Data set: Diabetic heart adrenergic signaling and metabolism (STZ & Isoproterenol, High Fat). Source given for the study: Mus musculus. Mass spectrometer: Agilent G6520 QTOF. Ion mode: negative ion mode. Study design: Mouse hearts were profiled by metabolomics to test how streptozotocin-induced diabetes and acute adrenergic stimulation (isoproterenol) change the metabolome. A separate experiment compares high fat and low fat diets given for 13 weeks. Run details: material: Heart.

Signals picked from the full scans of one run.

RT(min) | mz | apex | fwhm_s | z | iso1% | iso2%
1.62 | 541.284 | 1.1e3 | 5 | - | - | -
1.62 | 532.283 | 8.4e2 | 15 | - | - | -
1.62 | 495.264 | 8.1e2 | 6 | - | - | -
1.62 | 741.365 | 7.6e2 | 9 | - | - | -
1.62 | 757.382 | 7.6e2 | 10 | - | - | -
1.62 | 723.361 | 7.3e2 | 16 | - | - | -
1.62 | 659.348 | 7.2e2 | 7 | - | - | -
1.62 | 563.319 | 6.8e2 | 8 | - | - | -
1.64 | 673.365 | 1.5e3 | 5 | - | - | -
1.64 | 459.301 | 1.3e3 | 9 | - | - | -
1.64 | 433.182 | 1.3e3 | 8 | - | - | -
1.64 | 318.151 | 1.1e3 | 8 | - | - | -
1.64 | 643.360 | 1.1e3 | 9 | - | - | -
1.64 | 619.336 | 1.1e3 | 6 | - | - | -
1.64 | 202.058 | 1.0e3 | 15 | - | - | -
1.64 | 671.344 | 1.0e3 | 6 | - | - | -
1.64 | 737.366 | 8.3e2 | 12 | - | - | -
1.64 | 681.354 | 8.2e2 | 9 | - | - | -
1.64 | 575.295 | 8.1e2 | 7 | - | - | -
1.64 | 721.355 | 7.9e2 | 14 | - | - | -
1.64 | 690.359 | 7.8e2 | 12 | - | - | -
1.64 | 646.339 | 7.0e2 | 13 | - | - | -
1.64 | 678.354 | 6.9e2 | 7 | - | - | -
1.66 | 530.286 | 1.5e3 | 7 | - | - | -
1.66 | 415.177 | 1.5e3 | 11 | - | - | -
1.66 | 460.245 | 1.3e3 | 9 | - | - | -
1.66 | 448.261 | 1.2e3 | 9 | - | - | -
1.66 | 420.156 | 1.1e3 | 7 | - | - | -
1.66 | 574.301 | 1.0e3 | 11 | - | - | -
1.66 | 682.349 | 9.2e2 | 10 | - | - | -
1.66 | 404.145 | 8.7e2 | 10 | - | - | -
1.66 | 468.243 | 8.1e2 | 14 | - | - | -
1.66 | 646.325 | 7.8e2 | 7 | - | - | -
1.66 | 765.354 | 7.6e2 | 15 | - | - | -
1.66 | 620.319 | 7.5e2 | 6 | - | - | -
1.66 | 193.061 | 7.3e2 | 7 | - | - | -
1.67 | 291.104 | 1.5e3 | 13 | - | - | -
1.67 | 500.254 | 1.5e3 | 12 | - | - | -
1.67 | 326.033 | 1.3e3 | 9 | - | - | -
1.67 | 458.218 | 1.2e3 | 7 | - | - | -
1.67 | 528.271 | 1.2e3 | 11 | - | - | -
1.67 | 544.278 | 1.2e3 | 20 | - | - | -
1.67 | 697.357 | 1.2e3 | 8 | 1 | 68 | -
1.67 | 701.369 | 1.1e3 | 7 | - | - | -
1.67 | 304.067 | 1.1e3 | 13 | - | - | -
1.67 | 484.241 | 1.0e3 | 17 | - | - | -
1.67 | 423.100 | 1.0e3 | 9 | - | - | -
1.67 | 727.365 | 1.0e3 | 16 | - | - | -
1.67 | 691.356 | 1.0e3 | 7 | - | - | -
1.67 | 558.300 | 9.8e2 | 10 | - | - | -
1.67 | 304.171 | 9.4e2 | 6 | - | - | -
1.67 | 198.958 | 8.9e2 | 27 | - | - | -
1.67 | 546.292 | 8.9e2 | 11 | - | - | -
1.67 | 677.347 | 8.6e2 | 9 | - | - | -
1.67 | 645.351 | 8.6e2 | 8 | - | - | -
1.67 | 683.338 | 8.6e2 | 23 | - | - | -
1.67 | 498.251 | 8.2e2 | 9 | - | - | -
1.67 | 349.101 | 8.0e2 | 8 | - | - | -
1.67 | 577.269 | 8.0e2 | 8 | - | - | -
1.67 | 692.358 | 7.7e2 | 10 | - | - | -
1.67 | 556.306 | 7.4e2 | 7 | - | - | -
1.67 | 700.370 | 7.3e2 | 7 | - | - | -
1.67 | 707.348 | 7.2e2 | 11 | - | - | -
1.67 | 572.303 | 7.1e2 | 12 | - | - | -
1.67 | 739.368 | 7.0e2 | 11 | - | - | -
1.67 | 651.343 | 6.9e2 | 16 | - | - | -
1.69 | 505.272 | 1.5e3 | 11 | - | - | -
1.69 | 415.182 | 1.3e3 | 13 | - | - | -
1.69 | 333.109 | 1.3e3 | 10 | - | - | -
1.69 | 514.268 | 1.1e3 | 9 | - | - | -
1.69 | 334.141 | 1.1e3 | 12 | - | - | -
1.69 | 462.263 | 1.1e3 | 10 | - | - | -
1.69 | 416.151 | 1.1e3 | 10 | - | - | -
1.69 | 235.003 | 1.0e3 | 13 | - | - | -
1.69 | 547.290 | 9.7e2 | 8 | - | - | -
1.69 | 414.255 | 9.2e2 | 13 | - | - | -
1.69 | 549.272 | 8.2e2 | 7 | - | - | -
1.69 | 173.959 | 8.0e2 | 34 | - | - | -
1.69 | 679.351 | 7.9e2 | 10 | - | - | -
1.69 | 377.184 | 7.8e2 | 12 | - | - | -
1.69 | 666.332 | 7.0e2 | 5 | - | - | -
1.71 | 316.067 | 1.4e3 | 11 | - | - | -
1.71 | 180.931 | 1.3e3 | 12 | - | - | -
1.71 | 177.045 | 1.3e3 | 16 | - | - | -
1.71 | 374.142 | 1.2e3 | 7 | - | - | -
1.71 | 288.072 | 1.2e3 | 10 | - | - | -
1.71 | 253.022 | 1.2e3 | 10 | - | - | -
1.71 | 422.120 | 1.1e3 | 12 | - | - | -
1.71 | 360.143 | 1.1e3 | 12 | - | - | -
1.71 | 290.071 | 1.0e3 | 10 | - | - | -
1.71 | 359.116 | 9.3e2 | 11 | - | - | -
1.71 | 358.160 | 9.3e2 | 11 | - | - | -
1.71 | 592.311 | 7.2e2 | 11 | - | - | -
1.71 | 403.001 | 7.0e2 | 8 | - | - | -
1.72 | 404.234 | 1.4e3 | 13 | - | - | -
1.72 | 637.344 | 1.3e3 | 12 | - | - | -
1.72 | 689.355 | 1.2e3 | 11 | - | - | -
1.72 | 617.338 | 1.2e3 | 9 | - | - | -
1.72 | 360.148 | 1.2e3 | 8 | - | - | -
1.72 | 675.357 | 1.2e3 | 10 | - | - | -
